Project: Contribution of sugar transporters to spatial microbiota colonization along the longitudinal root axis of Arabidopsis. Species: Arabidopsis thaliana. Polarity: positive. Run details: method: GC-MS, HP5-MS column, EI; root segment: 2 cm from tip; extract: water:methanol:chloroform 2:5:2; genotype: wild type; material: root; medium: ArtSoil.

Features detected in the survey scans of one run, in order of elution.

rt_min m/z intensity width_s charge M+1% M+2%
18.69 299.064 2.0e3 4 - - -
18.70 253.011 2.3e3 31 - - -
18.70 318.143 2.1e3 13 - - -
18.72 217.096 2.0e3 1 - - -
18.79 78.029 4.1e3 34 - - -
18.86 190.997 2.0e3 43 - - -
18.89 204.096 3.8e3 2 - - -
18.91 133.013 2.0e3 2 - - -
18.92 217.100 4.0e3 3 1 26 -
18.92 383.362 3.8e3 2 1 35 -
18.97 78.033 4.4e3 27 - - -
18.99 319.151 2.7e3 2 1 32 -
18.99 217.102 1.7e4 2 1 25 13
18.99 361.160 1.0e4 1 1 32 18
18.99 84.079 6.5e3 2 - - -
18.99 172.112 5.6e3 2 - - -
18.99 204.095 5.3e3 2 - - -
18.99 129.068 3.6e3 3 - - -
18.99 191.087 3.4e3 2 - - -
18.99 169.065 3.3e3 2 - - -
18.99 243.116 3.1e3 2 1 22 -
18.99 129.035 2.7e3 1 - - -
18.99 103.054 2.4e3 3 - - -
18.99 271.113 2.3e3 2 - - -
18.99 189.072 2.3e3 2 - - -
18.99 117.034 2.0e3 1 - - -
19.00 133.012 2.4e3 5 - - -
19.01 415.029 1.7e4 2 1 43 28
19.01 266.996 1.6e4 2 1 24 -
19.01 149.052 1.3e4 2 - - -
19.01 326.965 1.1e4 2 1 30 22
19.01 577.114 9.3e3 2 1 58 42
19.01 265.020 7.1e3 2 1 27 -
19.01 489.048 4.7e3 2 1 47 34
19.01 205.050 4.5e3 2 - - -
19.01 534.962 4.0e3 2 1 52 41
19.01 458.966 3.7e3 2 1 40 -
19.01 133.044 3.5e3 3 - - -
19.01 359.056 3.3e3 2 - - -
19.01 191.016 3.0e3 1 - - -
